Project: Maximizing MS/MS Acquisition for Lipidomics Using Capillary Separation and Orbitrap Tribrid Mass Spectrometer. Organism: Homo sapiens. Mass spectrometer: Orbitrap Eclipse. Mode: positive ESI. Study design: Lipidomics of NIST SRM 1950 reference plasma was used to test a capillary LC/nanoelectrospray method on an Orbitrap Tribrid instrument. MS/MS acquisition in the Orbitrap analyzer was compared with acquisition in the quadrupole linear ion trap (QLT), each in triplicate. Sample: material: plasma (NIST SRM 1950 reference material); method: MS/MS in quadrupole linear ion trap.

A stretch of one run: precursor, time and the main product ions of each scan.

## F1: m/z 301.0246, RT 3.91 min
68.902 30
82.944 28
99.105 24
109.057 35
112.973 31
126.117 26
131.026 26
173.115 44
194.974 24
211.147 46
215.198 23
215.974 34
241.907 42
255.044 100

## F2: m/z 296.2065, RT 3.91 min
56.927 4
59.008 6
73.000 21
74.003 8
87.101 6
91.015 21
225.021 45
226.046 100
226.972 8
228.105 16
260.261 3

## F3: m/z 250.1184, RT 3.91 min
54.950 26
57.007 59
58.929 33
88.034 23
95.961 28
98.959 30
101.061 76
162.136 67
164.035 23
190.164 28
192.144 22
194.121 55
204.064 32
232.187 100

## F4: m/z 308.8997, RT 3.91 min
57.047 16
59.050 100
86.971 3
90.883 3
117.155 5
123.047 29
125.048 3
126.035 3
138.849 3
148.994 3
154.899 3
191.126 3
244.958 3
290.959 7

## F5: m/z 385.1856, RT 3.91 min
72.993 17
91.049 22
149.022 28
167.003 19
221.056 24
222.069 39
224.955 83
226.049 100
227.059 18
239.091 31
240.048 43
296.098 16
300.044 25
327.070 13

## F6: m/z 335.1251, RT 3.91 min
56.905 60
70.943 34
84.986 100
86.082 35
88.932 57
98.969 36
149.834 41
173.038 39
189.105 46
192.851 42
195.056 47
202.962 41
257.106 36
318.176 56

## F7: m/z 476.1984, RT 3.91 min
149.014 50
151.051 35
166.969 29
167.876 33
223.073 34
227.044 49
238.932 36
240.102 63
296.194 28
297.060 40
300.162 40
301.073 43
302.007 28
372.250 100

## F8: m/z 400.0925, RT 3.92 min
57.014 86
57.926 30
72.022 32
83.040 39
88.061 100
101.009 36
110.910 31
142.977 21
182.995 26
199.089 65
213.006 46
214.084 33
258.739 28
259.124 46

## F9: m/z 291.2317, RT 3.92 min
56.985 65
58.961 30
95.027 25
105.003 51
121.014 100
123.038 24
151.169 28
179.130 23
189.061 21
197.016 35
205.073 22
217.052 24
230.973 24
273.147 23

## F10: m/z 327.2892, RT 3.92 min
56.985 6
66.963 4
85.025 6
95.013 11
98.963 100
153.044 16
171.111 6
174.940 17
214.943 6
228.149 5
229.117 8
232.939 32
251.093 18
309.064 7

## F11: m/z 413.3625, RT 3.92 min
57.030 64
58.958 33
71.002 65
84.991 37
100.088 26
101.024 59
111.053 86
129.006 91
212.145 29
213.070 25
269.305 25
277.184 25
301.089 100
332.290 31

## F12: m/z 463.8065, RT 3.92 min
72.960 20
91.099 10
166.927 8
223.007 8
341.064 7
342.976 18
359.000 19
359.749 15
360.390 16
361.031 100
407.487 16
407.874 10
425.729 20
431.185 55

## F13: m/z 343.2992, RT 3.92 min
54.955 14
72.962 26
83.034 17
91.058 45
93.097 16
99.003 12
101.005 15
105.041 54
163.009 100
175.053 21
202.135 22
220.035 22
325.045 19
326.978 24

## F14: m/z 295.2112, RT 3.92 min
57.020 9
59.026 2
73.004 22
85.019 2
91.035 24
221.193 4
224.959 100
226.999 17
228.954 2
239.032 2
277.152 3

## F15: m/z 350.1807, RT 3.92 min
71.027 43
99.023 63
105.077 34
109.073 19
116.845 27
123.117 22
133.049 60
147.052 41
148.013 42
171.163 100
181.928 18
216.189 27
230.104 24
290.295 23

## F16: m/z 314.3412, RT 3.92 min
54.958 59
57.040 6
78.983 5
81.059 34
91.048 100
92.029 57
99.069 10
111.112 2
125.098 2
148.990 49
149.924 31
153.090 4
225.136 75

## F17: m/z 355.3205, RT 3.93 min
56.942 3
66.962 5
71.102 3
72.961 56
74.928 4
82.988 4
85.003 4
91.070 69
95.068 5
123.152 2
227.075 3
268.870 9
285.039 100
295.243 2

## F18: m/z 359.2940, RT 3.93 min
54.953 7
81.115 4
91.020 2
95.017 2
97.012 3
99.099 100
100.100 44
135.144 2
147.021 3
177.117 3
237.784 3
269.041 4
270.142 18
341.198 9

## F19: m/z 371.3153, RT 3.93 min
70.999 18
72.981 100
91.040 80
100.983 29
110.983 60
129.040 33
130.054 21
284.984 45
285.929 34
286.797 48
287.145 46
355.114 40
356.879 22
357.255 38

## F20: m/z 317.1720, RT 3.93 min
56.929 92
80.957 76
92.950 48
95.035 100
109.120 56
121.140 53
129.060 50
146.994 76
149.033 54
189.047 48
219.131 47
239.061 50
271.061 55
299.231 91

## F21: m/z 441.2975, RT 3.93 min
99.014 100
100.010 77
117.061 24
147.004 11
184.234 25
250.025 23
267.862 12
285.007 12
301.337 16
335.386 10
353.020 56
359.738 10
361.979 11
424.223 19

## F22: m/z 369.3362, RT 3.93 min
56.950 3
71.030 2
73.009 6
91.016 8
101.054 3
102.016 2
149.033 96
166.199 4
166.941 83
224.942 8
281.143 20
283.132 6
299.045 100
327.050 35

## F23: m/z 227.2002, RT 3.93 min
54.964 12
56.994 6
69.062 24
72.995 4
83.058 10
88.081 9
94.965 5
100.110 100
105.060 5
108.010 38
109.101 4
113.995 11
115.019 13
151.031 6

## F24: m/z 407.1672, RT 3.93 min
72.883 35
123.059 100
150.936 74
169.146 56
223.981 34
234.882 89
252.071 37
257.258 50
300.901 34
302.816 38
339.244 36
361.097 48
378.957 37
389.199 48

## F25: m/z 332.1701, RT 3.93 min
85.076 6
98.950 34
107.928 17
109.094 9
112.932 12
117.051 11
129.023 8
149.063 100
150.952 8
168.929 7
170.968 14
222.896 6
229.059 9
279.217 8

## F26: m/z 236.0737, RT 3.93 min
56.083 7
56.937 22
58.891 6
76.968 14
95.032 45
104.011 9
105.012 10
107.014 3
135.169 4
140.954 66
178.803 6
179.155 6
180.046 28
219.000 100

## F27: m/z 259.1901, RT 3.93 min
83.107 25
86.057 31
98.958 32
100.924 33
111.070 60
128.959 59
137.004 29
147.025 28
156.978 39
158.941 100
167.070 35
175.184 43
213.063 65
215.029 64

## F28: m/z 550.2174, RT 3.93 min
148.911 30
167.016 32
221.001 49
222.041 63
223.129 53
224.106 35
224.999 71
239.015 85
240.063 87
241.060 83
296.053 30
300.049 26
370.021 25
372.115 100

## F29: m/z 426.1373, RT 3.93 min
68.968 21
100.100 26
101.027 89
109.129 18
127.997 17
210.229 46
228.966 85
231.023 17
232.770 26
268.147 51
270.970 100
331.689 28
337.117 17
389.818 18

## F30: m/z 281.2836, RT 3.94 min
57.042 55
89.011 23
91.031 36
96.972 28
99.030 28
109.048 24
119.100 26
123.167 23
148.973 29
149.918 34
151.036 51
263.069 24
264.857 46
266.935 100

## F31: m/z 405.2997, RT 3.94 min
56.980 24
71.011 100
85.118 16
149.068 68
221.004 19
222.154 16
223.919 17
225.743 18
226.142 27
227.061 39
228.092 44
298.111 17
369.244 24
387.198 20

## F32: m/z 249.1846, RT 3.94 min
56.994 46
58.928 34
78.946 31
80.973 48
87.963 30
95.102 25
101.040 96
105.017 47
158.995 24
162.116 63
193.007 48
193.955 46
206.049 33
232.050 100

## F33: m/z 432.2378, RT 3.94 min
56.959 12
84.992 36
98.943 100
119.033 97
120.106 45
135.147 13
136.092 14
148.928 46
208.972 12
210.872 19
300.859 8
379.040 10
415.126 9
415.955 9

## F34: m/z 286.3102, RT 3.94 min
56.972 100
71.019 57
85.051 51
97.071 21
111.073 27
125.168 22
141.018 27
144.957 73
153.088 53
162.969 59
218.956 79
225.992 24
245.089 25
262.973 21

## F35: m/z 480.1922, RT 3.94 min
169.021 37
193.159 37
223.055 54
224.067 64
224.876 63
226.917 82
229.026 36
239.014 41
240.048 63
296.972 72
301.027 54
370.962 42
373.055 47
480.188 100

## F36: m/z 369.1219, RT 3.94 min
56.942 16
72.920 54
91.047 46
92.050 17
101.105 38
111.009 58
112.069 24
129.129 82
130.019 21
147.032 21
284.929 34
286.029 100
302.004 16
355.999 40

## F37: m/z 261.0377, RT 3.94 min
56.958 41
85.028 39
107.116 35
109.124 42
113.025 60
114.122 38
147.151 35
149.073 91
159.829 57
215.146 34
215.974 39
219.044 100
242.737 34
243.151 63

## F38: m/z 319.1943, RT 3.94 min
56.944 10
69.049 14
97.004 9
99.020 100
100.986 15
110.957 10
120.998 18
132.986 9
157.082 11
163.051 10
177.031 12
185.090 11
215.127 11
303.264 24

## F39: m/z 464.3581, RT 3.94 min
72.979 29
74.083 28
84.906 26
87.003 25
149.035 38
343.163 30
359.932 39
361.019 72
361.796 100
362.202 34
398.272 23
431.983 41
432.302 80
447.087 22

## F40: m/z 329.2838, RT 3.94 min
95.103 4
98.962 100
123.073 5
128.983 7
174.875 15
176.877 6
187.075 7
221.029 6
222.043 9
224.969 5
238.922 4
239.981 11
311.189 4
329.286 26

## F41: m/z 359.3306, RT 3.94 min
91.035 3
94.980 2
98.998 100
100.036 52
107.937 2
177.057 6
207.061 3
215.148 3
225.140 2
226.153 3
270.094 15
323.275 2
341.147 3
359.326 7

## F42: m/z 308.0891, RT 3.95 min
56.937 44
58.979 50
88.959 13
98.909 13
101.017 100
117.153 20
121.059 58
122.067 21
128.946 14
164.073 12
173.013 13
214.233 19
248.168 14
290.080 14

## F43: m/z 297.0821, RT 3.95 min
56.984 33
71.031 21
83.000 26
96.889 17
99.012 60
110.970 27
217.203 21
225.981 71
226.993 64
228.034 100
240.865 18
279.904 26
280.206 22
283.976 33

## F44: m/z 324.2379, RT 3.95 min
56.953 24
58.954 99
83.966 21
97.019 24
101.024 100
106.912 20
115.087 95
157.051 24
216.983 24
238.983 24
242.161 19
280.015 18
281.905 35
307.045 24

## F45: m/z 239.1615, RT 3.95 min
42.902 29
55.026 20
56.897 37
73.033 30
80.964 22
84.886 27
89.076 26
91.054 42
98.976 61
123.036 20
124.059 26
179.876 22
221.777 32
222.111 100

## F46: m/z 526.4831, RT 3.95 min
81.059 7
100.054 100
196.026 7
238.059 7
247.761 12
324.188 15
364.904 15
384.870 6
385.785 9
390.793 6
426.848 8
435.210 9
508.193 15
508.805 6

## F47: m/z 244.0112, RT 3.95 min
54.957 73
73.020 21
83.091 100
84.948 9
111.962 10
116.919 4
129.923 5
157.867 4
160.001 28
163.059 5
180.089 4
188.051 7
216.042 13
226.153 10

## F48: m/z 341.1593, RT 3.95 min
56.907 3
73.030 72
74.923 3
81.050 6
90.978 63
95.019 6
99.074 100
104.959 3
124.999 3
197.130 3
225.080 4
269.168 5
323.311 3
325.039 19

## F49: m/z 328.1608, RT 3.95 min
56.961 11
73.020 6
84.067 5
90.917 14
98.986 25
137.006 7
174.951 10
221.126 69
225.015 45
233.027 5
233.996 8
238.992 100
252.108 5
311.068 7

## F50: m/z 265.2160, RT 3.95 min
56.939 100
59.030 40
72.987 37
80.969 41
97.048 34
111.073 67
121.123 34
145.080 44
147.161 36
148.886 46
150.903 52
176.953 35
209.117 38
247.077 70

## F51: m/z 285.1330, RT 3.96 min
55.014 28
56.901 19
62.902 25
85.036 21
99.059 84
109.122 33
142.124 28
143.021 47
144.036 45
159.925 68
267.140 21
268.925 48
270.992 27
285.130 100

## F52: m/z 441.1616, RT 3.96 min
59.031 20
98.962 100
100.105 32
117.069 23
181.032 13
202.127 10
216.200 10
227.093 10
301.031 8
316.108 13
353.308 13
389.447 9
392.160 10
425.402 10

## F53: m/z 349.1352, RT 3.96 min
56.953 24
83.084 8
85.047 10
99.069 21
119.082 15
121.036 7
146.999 100
148.963 29
153.073 11
191.160 8
228.991 41
252.930 11
272.973 7
331.695 9

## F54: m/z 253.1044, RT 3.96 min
54.983 31
57.007 61
68.934 33
85.020 34
95.059 39
97.020 43
98.989 100
109.048 44
123.063 28
137.040 34
141.016 87
179.094 40
192.945 23
197.083 88

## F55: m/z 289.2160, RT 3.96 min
54.976 14
80.959 10
99.033 100
109.064 15
121.057 16
135.149 12
149.046 13
160.904 12
201.233 12
214.984 15
219.926 14
228.963 10
242.971 13
271.158 29

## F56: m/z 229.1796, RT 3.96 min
56.998 4
67.011 2
69.017 15
73.010 3
83.003 4
87.971 6
95.132 2
97.106 2
100.041 100
107.969 20
114.145 11
115.069 11
142.101 4
150.949 4

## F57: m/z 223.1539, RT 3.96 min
56.955 3
68.976 3
72.961 11
75.033 8
91.006 16
92.995 8
95.120 3
107.043 3
109.080 3
122.955 3
148.996 100
176.930 7
205.064 5
208.970 6

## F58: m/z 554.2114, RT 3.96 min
220.945 33
222.046 34
223.083 100
224.980 50
226.959 58
238.782 66
240.175 31
240.874 37
241.228 33
242.020 32
242.924 35
297.126 33
298.993 59
355.038 34

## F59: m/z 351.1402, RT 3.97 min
56.900 17
81.050 14
101.005 100
119.008 11
123.117 20
125.031 10
133.128 10
137.085 14
185.051 13
209.878 24
228.041 73
275.263 14
292.922 14
333.238 19

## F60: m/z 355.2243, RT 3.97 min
56.988 5
73.020 70
75.072 3
81.108 2
83.022 3
86.971 2
90.976 59
95.115 2
253.146 2
255.111 2
268.951 18
284.972 100
307.011 2
339.137 4

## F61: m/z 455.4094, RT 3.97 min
110.866 17
124.987 10
149.033 11
195.134 19
227.074 16
231.082 100
268.033 22
282.247 21
299.877 12
309.268 14
310.952 13
330.147 15
354.066 15
437.376 19

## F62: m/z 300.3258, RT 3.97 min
56.909 100
68.985 31
71.058 66
82.999 45
85.108 76
95.004 27
96.986 41
111.035 48
123.149 45
195.081 27
229.230 33
247.145 33
282.111 86
283.948 38

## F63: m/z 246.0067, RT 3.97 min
54.935 30
69.016 69
83.028 14
87.959 11
96.999 18
99.061 13
111.148 9
112.126 11
115.072 100
161.939 62
189.951 10
211.050 12
217.961 23
229.151 14

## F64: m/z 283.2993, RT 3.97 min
54.926 11
88.028 36
142.073 100

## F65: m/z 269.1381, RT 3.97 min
45.983 9
54.978 41
55.928 16
57.007 44
71.013 23
81.053 10
81.986 10
85.026 11
88.101 18
95.124 13
99.029 100
100.016 46
108.128 11
158.150 35

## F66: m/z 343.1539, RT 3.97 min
55.036 7
73.001 31
75.028 11
91.077 61
99.955 9
104.992 59
111.070 7
123.005 10
135.168 12
162.994 100
202.165 14
220.100 18
325.204 14
326.932 15

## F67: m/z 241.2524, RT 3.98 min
55.024 41
56.988 100
69.030 66
71.010 29
80.942 29
83.111 61
93.086 30
104.948 38
107.141 33
120.978 29
125.090 37
157.024 32
212.966 30
223.107 85

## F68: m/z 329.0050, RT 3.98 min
91.021 100
95.109 7
98.976 49
108.952 12
149.002 47
153.004 6
164.949 7
174.987 6
182.208 6
221.129 9
223.019 13
238.967 9
241.061 22
267.052 8

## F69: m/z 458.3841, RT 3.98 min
71.094 12
87.929 14
89.120 10
127.126 100
152.937 17
170.974 11
180.939 9
185.119 18
199.078 10
203.033 58
335.890 9
351.175 13
390.678 11
440.962 16

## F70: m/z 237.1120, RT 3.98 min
56.978 60
58.973 57
81.056 52
95.062 100
105.080 69
109.086 60
121.159 63
137.030 41
140.983 46
142.007 47
161.115 95
177.096 59
181.117 52
220.040 57

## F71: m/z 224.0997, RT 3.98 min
72.994 29
90.996 11
92.005 10
92.995 9
100.106 14
104.928 10
133.004 10
148.996 54
150.035 100
155.902 17
163.895 13
177.995 18
196.183 12
206.121 16

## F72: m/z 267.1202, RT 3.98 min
54.996 36
56.974 97
68.897 34
85.000 63
95.054 98
97.058 36
98.999 100
109.122 81
123.113 52
151.037 36
160.952 31
209.060 31
243.817 36
249.155 73

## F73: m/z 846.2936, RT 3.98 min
91.035 19
132.894 21
149.028 28
221.136 66
224.992 69
238.982 100
295.071 31
298.970 31
311.266 24
363.941 20
369.168 36
462.293 30
532.940 29
813.725 20

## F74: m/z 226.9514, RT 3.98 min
54.977 100
56.999 4
68.998 2
73.013 17
83.050 47
85.033 3
95.085 2
97.058 2
107.029 3
109.038 3
121.078 4
123.153 5
181.047 2
209.139 9

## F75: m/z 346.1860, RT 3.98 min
79.938 8
82.901 9
85.051 8
98.992 40
108.096 100
129.043 9
171.030 8
184.985 15
199.183 8
202.029 8
252.986 8
293.230 13
327.921 11
329.005 8

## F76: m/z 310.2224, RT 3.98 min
56.960 20
58.975 46
59.994 18
68.879 6
97.029 8
101.102 100
123.032 6
149.122 8
163.871 6
170.138 6
203.242 8
208.999 7
265.122 16
292.196 13

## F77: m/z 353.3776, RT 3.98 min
56.961 35
68.992 26
71.045 40
81.060 27
83.034 31
85.003 27
96.940 43
99.016 100
99.979 19
100.952 20
108.947 23
193.145 21
209.126 19
229.961 22

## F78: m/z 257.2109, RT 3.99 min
54.987 26
57.008 72
68.999 22
71.031 30
83.054 24
88.977 20
95.048 31
96.988 23
107.938 100
109.148 24
121.955 35
135.997 70
142.114 33
183.007 24

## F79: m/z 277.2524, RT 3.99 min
57.006 26
69.092 13
109.026 12
123.017 11
133.061 24
156.944 35
159.050 37
161.084 9
173.098 9
179.049 14
183.084 11
221.144 34
235.090 100
259.056 9

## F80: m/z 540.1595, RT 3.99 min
72.970 36
149.114 35
222.954 31
225.081 50
298.994 26
300.833 100
301.183 28
301.974 60
302.781 36
346.847 50
394.173 51
465.361 34
481.363 27
498.878 25

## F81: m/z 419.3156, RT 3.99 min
57.015 34
71.041 45
71.951 11
85.058 25
149.031 40
149.953 19
151.054 13
171.024 100
172.127 52
221.014 9
232.953 9
280.107 8
319.978 8
368.227 8

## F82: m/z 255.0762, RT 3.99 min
56.941 100
68.936 49
70.984 50
82.960 34
85.053 35
95.041 34
97.060 35
98.963 39
109.091 49
111.137 39
135.166 41
137.069 33
142.121 35
237.201 38

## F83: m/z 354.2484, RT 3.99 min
56.944 26
58.935 78
70.909 14
72.935 22
85.036 32
87.003 100
88.074 21
88.982 18
101.134 32
293.119 14
294.988 15
298.245 19
331.866 19
337.157 32

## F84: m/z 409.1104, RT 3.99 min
97.119 3
210.882 4
219.031 3
223.161 3
228.961 100
230.118 3
231.029 7
241.058 3
246.200 3
270.970 88
275.269 3
348.950 6
363.046 5
391.331 5

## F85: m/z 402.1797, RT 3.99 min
99.054 100
100.029 37
148.982 23
171.034 30
221.105 27
222.087 35
224.996 74
226.036 81
239.089 37
240.011 48
295.047 29
296.085 81
300.068 34
314.129 25

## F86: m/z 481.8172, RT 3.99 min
120.043 21
269.173 27
314.186 27
337.102 22
390.007 41
391.712 22
393.479 22
405.659 24
407.438 100
407.918 99
425.404 42
425.886 94
446.289 35
463.831 30

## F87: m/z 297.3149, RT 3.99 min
54.991 47
57.007 38
68.974 17
72.981 27
81.002 23
82.919 27
91.043 27
97.077 18
225.000 49
226.065 21
227.037 100
229.127 20
281.032 22
283.070 23

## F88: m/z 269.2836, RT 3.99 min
54.938 26
56.920 8
69.037 5
71.062 3
81.049 6
82.998 4
95.112 4
97.067 3
99.033 100
109.056 3
111.066 3

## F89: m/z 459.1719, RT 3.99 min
73.048 21
119.018 28
148.999 100
167.066 53
168.009 35
220.999 37
222.025 27
225.072 98
225.960 28
239.087 62
239.993 48
299.008 36
299.710 20
300.160 57

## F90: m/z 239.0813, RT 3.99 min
44.903 43
57.002 24
59.031 13
73.043 25
83.074 15
89.053 38
90.995 54
95.040 24
105.092 50
109.109 21
123.076 20
132.964 18
163.049 20
221.020 100

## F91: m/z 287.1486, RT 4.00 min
56.972 16
68.978 62
73.066 15
81.063 14
98.979 100
111.061 68
124.986 27
159.042 14
160.875 22
161.871 29
163.017 15
209.177 16
224.858 18
269.125 29
